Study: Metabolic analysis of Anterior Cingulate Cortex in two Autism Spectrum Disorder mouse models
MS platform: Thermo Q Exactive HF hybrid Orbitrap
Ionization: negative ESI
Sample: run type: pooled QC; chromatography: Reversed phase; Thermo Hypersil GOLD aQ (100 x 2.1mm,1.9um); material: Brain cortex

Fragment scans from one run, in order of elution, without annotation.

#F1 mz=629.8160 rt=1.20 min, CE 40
```text
x=78.9593 y=260
x=79.9576 y=68
x=96.9698 y=85
x=101.1293 y=41
x=124.0078 y=999
x=126.0023 y=46
x=259.9430 y=48
x=271.0052 y=129
x=302.3026 y=98
x=366.1616 y=38
x=510.2995 y=47
```

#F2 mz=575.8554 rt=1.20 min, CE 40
```text
x=78.9594 y=254
x=79.9580 y=61
x=87.8724 y=56
x=96.9702 y=53
x=115.0145 y=57
x=124.0078 y=999
x=126.0036 y=107
x=146.0473 y=62
x=271.0038 y=85
x=302.2770 y=139
x=302.3120 y=97
```

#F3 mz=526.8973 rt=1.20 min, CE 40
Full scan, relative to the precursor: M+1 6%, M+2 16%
```text
x=78.9594 y=102
x=79.9574 y=63
x=96.9702 y=59
x=97.9482 y=15
x=124.0078 y=999
x=126.0034 y=24
x=154.0137 y=16
x=168.0280 y=25
x=183.9648 y=17
x=243.9674 y=96
x=271.0059 y=102
x=299.3415 y=15
x=302.2921 y=40
x=345.9140 y=29
```

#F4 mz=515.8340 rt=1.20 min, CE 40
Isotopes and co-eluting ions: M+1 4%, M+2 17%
```text
x=78.9593 y=223
x=79.9576 y=52
x=92.9282 y=37
x=96.9699 y=169
x=124.0077 y=999
x=146.0462 y=51
x=168.0283 y=36
x=198.9182 y=38
x=216.9289 y=39
x=243.9663 y=113
x=259.9408 y=61
x=271.0051 y=85
x=302.2829 y=82
x=334.8518 y=45
```

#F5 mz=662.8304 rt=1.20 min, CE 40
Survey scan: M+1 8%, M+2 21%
```text
x=78.0061 y=38
x=78.9596 y=209
x=79.9576 y=44
x=96.9698 y=103
x=124.0077 y=999
x=189.9153 y=36
x=192.9458 y=35
x=243.9671 y=76
x=271.0066 y=51
x=286.9781 y=42
x=302.3057 y=75
x=318.8760 y=49
x=388.3354 y=36
```

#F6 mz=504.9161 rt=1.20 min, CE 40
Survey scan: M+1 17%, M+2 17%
```text
x=78.9595 y=84
x=79.9577 y=51
x=89.0811 y=34
x=96.9697 y=52
x=124.0078 y=999
x=168.0284 y=37
x=221.1847 y=30
x=243.9671 y=94
x=271.0042 y=178
x=290.0945 y=30
x=302.2776 y=94
x=337.9250 y=36
x=341.9166 y=49
x=467.0398 y=37
```

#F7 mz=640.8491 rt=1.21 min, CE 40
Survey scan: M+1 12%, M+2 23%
```text
x=78.9592 y=79
x=79.9575 y=74
x=92.9283 y=43
x=113.8468 y=43
x=124.0078 y=999
x=149.1203 y=45
x=215.0544 y=47
x=243.9671 y=67
x=271.0053 y=128
x=286.9779 y=91
x=302.2845 y=121
x=349.1040 y=40
x=523.0920 y=47
```

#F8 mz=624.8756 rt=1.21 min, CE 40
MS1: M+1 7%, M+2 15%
```text
x=78.9591 y=173
x=79.9576 y=71
x=92.9279 y=79
x=124.0078 y=999
x=132.0297 y=57
x=243.9678 y=71
x=248.1934 y=62
x=271.0051 y=123
x=286.9803 y=55
x=302.3098 y=116
x=573.9192 y=64
```

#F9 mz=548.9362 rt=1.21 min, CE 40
```text
x=78.9594 y=221
x=79.9575 y=108
x=92.9282 y=78
x=94.9257 y=46
x=101.1281 y=43
x=124.0077 y=999
x=126.0048 y=64
x=150.9601 y=41
x=249.1803 y=53
x=302.2809 y=116
x=309.9668 y=54
x=424.4300 y=46
```

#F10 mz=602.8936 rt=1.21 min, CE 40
```text
x=78.9593 y=463
x=92.9282 y=90
x=96.9698 y=133
x=105.8958 y=45
x=124.0077 y=999
x=168.0292 y=48
x=181.9663 y=52
x=302.2815 y=142
x=344.7972 y=52
x=358.3382 y=55
x=434.7173 y=48
```

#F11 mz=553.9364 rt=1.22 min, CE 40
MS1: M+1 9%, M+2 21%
```text
x=73.9838 y=16
x=78.9593 y=69
x=79.9576 y=71
x=96.9699 y=20
x=124.0077 y=999
x=126.0049 y=17
x=181.9671 y=25
x=183.9642 y=20
x=243.9674 y=37
x=271.0054 y=212
x=286.9768 y=32
x=302.2741 y=37
```

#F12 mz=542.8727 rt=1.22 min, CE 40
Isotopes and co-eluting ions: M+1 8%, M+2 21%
```text
x=78.9593 y=65
x=79.9577 y=81
x=92.9285 y=15
x=96.9220 y=15
x=96.9699 y=57
x=124.0077 y=999
x=140.9703 y=16
x=168.0287 y=17
x=181.9676 y=18
x=221.8217 y=21
x=243.9674 y=88
x=271.0050 y=136
x=286.9789 y=56
x=302.2856 y=35
```

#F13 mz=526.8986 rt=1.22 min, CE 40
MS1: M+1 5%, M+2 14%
```text
x=78.9592 y=76
x=79.9576 y=77
x=92.8991 y=26
x=92.9276 y=29
x=94.9253 y=25
x=96.9699 y=53
x=124.0077 y=999
x=168.0275 y=25
x=243.9668 y=104
x=271.0057 y=100
x=275.7659 y=22
x=286.9802 y=23
x=292.2460 y=21
x=302.3032 y=68
```

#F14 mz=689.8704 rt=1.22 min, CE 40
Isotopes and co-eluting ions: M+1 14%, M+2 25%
```text
x=78.9593 y=84
x=92.9286 y=38
x=94.9261 y=39
x=124.0078 y=999
x=129.9299 y=35
x=165.8059 y=42
x=183.9627 y=51
x=243.9660 y=51
x=271.0048 y=171
x=302.2847 y=116
x=466.0749 y=46
```

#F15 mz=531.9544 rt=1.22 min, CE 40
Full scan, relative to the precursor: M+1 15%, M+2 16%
```text
x=78.9592 y=144
x=92.9284 y=74
x=94.9253 y=69
x=124.0078 y=999
x=255.1347 y=46
x=271.0055 y=194
x=302.2944 y=192
x=344.9431 y=65
```

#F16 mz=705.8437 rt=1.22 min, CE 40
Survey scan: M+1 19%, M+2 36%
```text
x=78.9593 y=82
x=79.9576 y=69
x=124.0077 y=999
x=181.9657 y=40
x=271.0049 y=125
x=286.9788 y=43
x=302.2696 y=41
x=302.3029 y=82
x=377.3328 y=38
x=418.0177 y=34
```

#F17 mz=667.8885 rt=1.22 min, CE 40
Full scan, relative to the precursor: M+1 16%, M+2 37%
```text
x=78.9597 y=58
x=79.9582 y=72
x=81.9893 y=45
x=92.9284 y=65
x=124.0078 y=999
x=126.0051 y=49
x=271.0049 y=107
x=286.9784 y=56
x=302.2945 y=153
```

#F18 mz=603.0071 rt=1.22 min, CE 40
```text
x=53.9024 y=47
x=66.0946 y=49
x=78.9593 y=312
x=92.9285 y=114
x=96.9704 y=90
x=124.0078 y=999
x=181.9676 y=57
x=240.2998 y=46
x=271.0057 y=66
x=302.2968 y=109
x=602.9988 y=110
```

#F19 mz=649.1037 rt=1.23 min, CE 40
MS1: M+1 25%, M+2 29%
```text
x=78.9592 y=67
x=92.9283 y=98
x=94.9255 y=88
x=124.0076 y=999
x=145.0625 y=101
x=168.0287 y=98
x=181.9665 y=123
x=245.1153 y=62
x=298.2863 y=64
x=302.2904 y=220
x=342.0164 y=141
x=344.0312 y=86
x=644.8777 y=61
```

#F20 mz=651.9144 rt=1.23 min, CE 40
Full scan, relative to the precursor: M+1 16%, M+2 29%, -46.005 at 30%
```text
x=78.9592 y=129
x=79.9577 y=85
x=87.9943 y=64
x=92.9282 y=107
x=94.9254 y=92
x=101.1304 y=69
x=117.1522 y=75
x=124.0078 y=999
x=129.8953 y=81
x=145.0622 y=100
x=181.9682 y=94
x=271.2018 y=78
x=302.2933 y=259
x=582.2088 y=100
```

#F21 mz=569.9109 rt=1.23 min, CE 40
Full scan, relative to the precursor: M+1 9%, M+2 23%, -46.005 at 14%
```text
x=60.9963 y=25
x=78.9592 y=83
x=79.9574 y=76
x=124.0077 y=999
x=271.0061 y=126
x=286.9786 y=33
x=302.2963 y=75
x=359.4009 y=32
x=499.4762 y=30
x=506.7115 y=30
x=565.2551 y=27
```

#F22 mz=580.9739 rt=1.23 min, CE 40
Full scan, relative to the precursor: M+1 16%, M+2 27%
```text
x=78.9593 y=70
x=79.9576 y=37
x=92.9284 y=46
x=124.0077 y=999
x=145.0625 y=48
x=167.1301 y=37
x=271.0039 y=205
x=302.2727 y=75
x=302.3113 y=68
```

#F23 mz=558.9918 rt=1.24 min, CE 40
```text
x=53.9058 y=45
x=56.0585 y=48
x=78.9593 y=112
x=89.0247 y=53
x=124.0077 y=999
x=125.8438 y=43
x=129.9012 y=42
x=172.9512 y=51
x=181.9657 y=53
x=183.9636 y=45
x=271.0048 y=57
x=302.3068 y=111
x=333.9370 y=44
x=358.7225 y=51
```

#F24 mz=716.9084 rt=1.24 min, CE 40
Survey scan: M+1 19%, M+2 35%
```text
x=78.9596 y=84
x=89.0247 y=96
x=92.9283 y=63
x=124.0077 y=999
x=184.1939 y=61
x=218.0185 y=69
x=271.0039 y=171
x=302.2920 y=218
x=329.0958 y=55
x=336.1627 y=57
x=708.1276 y=63
```

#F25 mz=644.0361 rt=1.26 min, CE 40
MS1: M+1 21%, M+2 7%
```text
x=53.9595 y=95
x=66.0042 y=87
x=78.9593 y=610
x=89.0246 y=507
x=124.0080 y=999
x=145.0615 y=164
x=201.0386 y=104
x=217.2758 y=95
x=302.3056 y=296
x=644.0271 y=333
```

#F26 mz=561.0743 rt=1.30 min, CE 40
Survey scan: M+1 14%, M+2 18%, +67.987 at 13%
```text
x=59.0143 y=48
x=75.0955 y=35
x=88.0406 y=999
x=89.0252 y=56
x=112.0528 y=45
x=124.0078 y=95
x=130.0628 y=409
x=141.0177 y=42
x=209.8742 y=37
x=212.0657 y=385
x=283.1154 y=291
x=285.0276 y=36
x=302.2975 y=117
x=413.6827 y=40
```

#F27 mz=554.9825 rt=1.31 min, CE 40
```text
x=88.0406 y=999
x=124.0081 y=381
x=130.0627 y=358
x=217.0141 y=111
x=302.2986 y=201
```

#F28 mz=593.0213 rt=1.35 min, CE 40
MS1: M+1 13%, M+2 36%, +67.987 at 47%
```text
x=88.0407 y=999
x=130.0627 y=402
x=172.9396 y=157
x=244.1281 y=183
x=261.9310 y=167
x=268.7674 y=152
x=479.4158 y=166
```

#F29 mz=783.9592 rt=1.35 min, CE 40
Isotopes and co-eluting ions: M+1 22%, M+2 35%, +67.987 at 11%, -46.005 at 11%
```text
x=59.0141 y=561
x=88.0406 y=999
x=128.0359 y=762
x=130.0627 y=430
x=141.0172 y=645
x=212.0655 y=602
x=213.2531 y=260
x=302.2848 y=542
```

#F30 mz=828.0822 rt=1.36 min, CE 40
```text
x=59.0141 y=588
x=88.0402 y=407
x=128.0362 y=376
x=263.0631 y=327
x=294.1200 y=310
x=302.3047 y=999
x=383.8307 y=281
x=445.4561 y=340
```

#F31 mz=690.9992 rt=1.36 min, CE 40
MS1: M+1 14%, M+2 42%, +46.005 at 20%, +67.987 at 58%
```text
x=59.0139 y=527
x=78.9593 y=461
x=88.0406 y=624
x=99.0484 y=356
x=130.0629 y=516
x=201.8448 y=433
x=302.2701 y=476
x=302.3026 y=999
```

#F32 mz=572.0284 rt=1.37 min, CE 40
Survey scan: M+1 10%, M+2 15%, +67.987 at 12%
```text
x=51.9258 y=328
x=59.0139 y=852
x=88.0406 y=999
x=128.0355 y=345
x=302.2771 y=528
x=302.3116 y=508
```

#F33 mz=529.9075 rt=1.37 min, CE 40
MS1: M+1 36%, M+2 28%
```text
x=59.0140 y=999
x=68.9951 y=109
x=141.1851 y=123
x=149.1053 y=136
x=235.9745 y=906
x=302.2899 y=340
x=331.1026 y=122
```

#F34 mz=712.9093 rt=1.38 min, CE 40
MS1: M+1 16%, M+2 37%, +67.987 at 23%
```text
x=59.0141 y=999
x=141.0173 y=987
x=223.0214 y=115
x=302.2803 y=391
x=302.3168 y=218
x=320.9983 y=131
x=355.3054 y=132
```

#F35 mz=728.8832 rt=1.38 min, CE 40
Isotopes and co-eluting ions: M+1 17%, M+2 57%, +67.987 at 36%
```text
x=59.0140 y=999
x=72.8959 y=172
x=113.9374 y=208
x=141.0172 y=759
x=298.9104 y=185
x=302.3003 y=707
x=439.3436 y=171
x=538.9674 y=166
```

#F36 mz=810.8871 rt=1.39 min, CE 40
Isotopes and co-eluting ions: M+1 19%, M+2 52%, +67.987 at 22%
```text
x=59.0140 y=955
x=86.0912 y=214
x=90.9935 y=215
x=141.0173 y=999
x=236.0496 y=265
x=302.2874 y=733
```

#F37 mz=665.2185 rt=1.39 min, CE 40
```text
x=59.0139 y=999
x=101.8874 y=298
x=141.0174 y=907
x=144.1779 y=246
x=282.0811 y=320
x=302.2836 y=846
```

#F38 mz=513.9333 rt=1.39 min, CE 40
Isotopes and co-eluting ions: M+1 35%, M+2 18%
```text
x=56.0791 y=49
x=59.0140 y=999
x=60.0174 y=51
x=106.0515 y=46
x=141.0173 y=373
x=191.9848 y=87
x=235.9740 y=775
x=283.1260 y=49
x=296.0411 y=46
x=302.2980 y=138
x=317.9766 y=97
x=329.3936 y=66
x=334.9222 y=51
x=344.4245 y=48
```

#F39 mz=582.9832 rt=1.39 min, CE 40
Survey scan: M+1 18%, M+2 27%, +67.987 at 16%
```text
x=59.0140 y=807
x=141.0172 y=999
x=252.0567 y=132
x=302.3107 y=283
x=305.0244 y=190
```

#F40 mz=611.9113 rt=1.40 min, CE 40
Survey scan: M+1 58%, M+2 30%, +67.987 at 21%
```text
x=59.0138 y=999
x=131.1326 y=190
x=141.0176 y=217
x=235.9755 y=463
x=302.2701 y=259
x=302.3042 y=381
x=371.9483 y=204
```

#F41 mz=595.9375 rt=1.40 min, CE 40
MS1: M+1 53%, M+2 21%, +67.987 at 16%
```text
x=59.0137 y=362
x=73.0672 y=339
x=151.1946 y=325
x=178.8368 y=320
x=235.9751 y=468
x=302.2661 y=376
x=302.3036 y=999
x=414.2612 y=335
x=502.0143 y=335
x=519.1109 y=330
```

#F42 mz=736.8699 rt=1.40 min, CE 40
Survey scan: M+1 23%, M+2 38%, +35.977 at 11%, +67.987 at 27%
```text
x=59.0140 y=881
x=141.0178 y=999
x=230.0050 y=319
x=246.9820 y=571
x=302.3019 y=854
x=344.9583 y=904
```

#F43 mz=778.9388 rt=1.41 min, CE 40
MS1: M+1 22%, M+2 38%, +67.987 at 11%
```text
x=59.0140 y=999
x=141.0173 y=924
x=223.0210 y=342
x=236.1908 y=339
x=302.2930 y=791
x=343.3844 y=321
x=414.0485 y=320
x=690.3223 y=340
```

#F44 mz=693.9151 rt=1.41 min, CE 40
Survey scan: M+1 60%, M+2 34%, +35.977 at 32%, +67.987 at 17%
```text
x=59.0138 y=999
x=139.1854 y=298
x=141.0162 y=384
x=178.9187 y=304
x=189.9706 y=354
x=208.8853 y=312
x=234.8710 y=334
x=235.9740 y=673
x=302.2823 y=857
x=315.3069 y=376
x=533.1623 y=335
x=620.2509 y=394
```

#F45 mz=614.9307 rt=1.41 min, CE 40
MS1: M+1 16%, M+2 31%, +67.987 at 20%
```text
x=59.0140 y=942
x=121.1149 y=71
x=141.0174 y=999
x=156.9916 y=97
x=223.0216 y=188
x=302.2943 y=273
x=320.9977 y=84
x=371.0101 y=75
```

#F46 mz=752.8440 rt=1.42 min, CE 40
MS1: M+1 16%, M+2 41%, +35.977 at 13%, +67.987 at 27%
```text
x=59.0139 y=973
x=73.9688 y=329
x=141.0166 y=713
x=158.1207 y=302
x=174.1892 y=297
x=194.2475 y=323
x=262.9570 y=463
x=302.2718 y=642
x=302.3047 y=519
x=360.9321 y=999
x=458.9020 y=412
```

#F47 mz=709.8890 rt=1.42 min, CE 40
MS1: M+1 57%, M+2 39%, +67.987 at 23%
```text
x=59.0139 y=999
x=141.0176 y=585
x=233.0885 y=296
x=235.9733 y=500
x=281.8474 y=345
x=286.2364 y=289
x=302.2907 y=836
x=420.8234 y=299
x=590.3966 y=332
```

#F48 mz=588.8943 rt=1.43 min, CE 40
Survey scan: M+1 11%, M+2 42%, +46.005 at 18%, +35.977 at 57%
```text
x=59.0139 y=999
x=156.9911 y=458
x=229.7753 y=286
x=294.9059 y=309
x=302.3038 y=545
x=516.7729 y=290
x=544.4228 y=259
```

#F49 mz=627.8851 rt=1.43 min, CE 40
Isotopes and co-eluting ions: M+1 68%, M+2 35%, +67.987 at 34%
```text
x=59.0141 y=999
x=235.9740 y=799
x=302.3028 y=879
x=491.6802 y=504
x=545.2161 y=440
```

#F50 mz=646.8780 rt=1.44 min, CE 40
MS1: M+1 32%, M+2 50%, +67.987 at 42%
```text
x=59.0140 y=999
x=149.1195 y=302
x=156.9904 y=571
x=302.2549 y=283
x=302.2989 y=764
x=364.3347 y=274
x=508.8358 y=302
x=622.5128 y=304
```

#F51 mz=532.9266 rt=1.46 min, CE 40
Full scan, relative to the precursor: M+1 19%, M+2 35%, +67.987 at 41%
```text
x=59.0140 y=999
x=94.9070 y=104
x=141.0170 y=560
x=156.9918 y=137
x=236.9700 y=131
x=276.1181 y=110
x=302.2804 y=175
```

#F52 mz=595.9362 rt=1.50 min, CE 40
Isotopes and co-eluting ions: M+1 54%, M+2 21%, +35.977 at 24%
```text
x=59.0138 y=999
x=66.0496 y=399
x=102.1014 y=403
x=302.2836 y=952
x=422.6827 y=599
```

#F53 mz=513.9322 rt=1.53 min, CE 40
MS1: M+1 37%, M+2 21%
```text
x=59.0141 y=999
x=101.1255 y=100
x=141.0173 y=306
x=235.9737 y=711
x=265.8197 y=95
x=302.2874 y=216
x=340.0536 y=92
x=349.7657 y=100
x=351.3547 y=100
x=475.0611 y=98
```

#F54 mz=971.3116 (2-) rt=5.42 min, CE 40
```text
x=186.1419 y=133
x=208.7712 y=125
x=302.2819 y=362
x=436.5093 y=165
x=481.5543 y=174
x=616.5667 y=145
x=971.3109 y=999
x=1057.9866 y=148
x=1158.1077 y=165
x=1608.9052 y=167
x=1688.4113 y=165
```

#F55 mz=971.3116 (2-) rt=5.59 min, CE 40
```text
x=149.1171 y=188
x=156.5777 y=197
x=172.9453 y=266
x=193.9259 y=219
x=195.4065 y=177
x=197.1317 y=233
x=208.7861 y=248
x=302.2964 y=682
x=325.0760 y=196
x=971.3189 y=999
```

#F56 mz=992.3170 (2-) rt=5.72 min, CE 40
```text
x=196.2123 y=166
x=208.7843 y=263
x=261.8929 y=210
x=302.3017 y=493
x=396.1999 y=219
x=492.5636 y=209
x=682.3489 y=193
x=962.3142 y=999
x=962.8027 y=552
x=971.3046 y=279
x=971.8074 y=471
x=992.3126 y=395
x=1322.7955 y=260
```

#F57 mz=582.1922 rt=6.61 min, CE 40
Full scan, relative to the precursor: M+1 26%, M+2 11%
```text
x=98.9595 y=324
x=128.0363 y=427
x=208.7981 y=387
x=283.9265 y=316
x=302.2787 y=999
x=302.3167 y=547
```

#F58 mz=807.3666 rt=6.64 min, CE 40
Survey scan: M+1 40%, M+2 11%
```text
x=92.9523 y=591
x=302.2701 y=754
x=302.3013 y=999
x=312.3073 y=627
x=328.0464 y=748
x=700.7792 y=575
```

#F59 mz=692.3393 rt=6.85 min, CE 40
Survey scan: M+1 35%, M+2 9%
```text
x=75.9854 y=595
x=256.7429 y=522
x=302.2772 y=777
x=302.3107 y=999
x=393.7892 y=447
x=623.6327 y=579
```

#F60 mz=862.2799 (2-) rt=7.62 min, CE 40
```text
x=143.1753 y=414
x=277.9483 y=499
x=293.0877 y=819
x=302.2744 y=999
x=688.9915 y=648
x=1693.1984 y=580
```
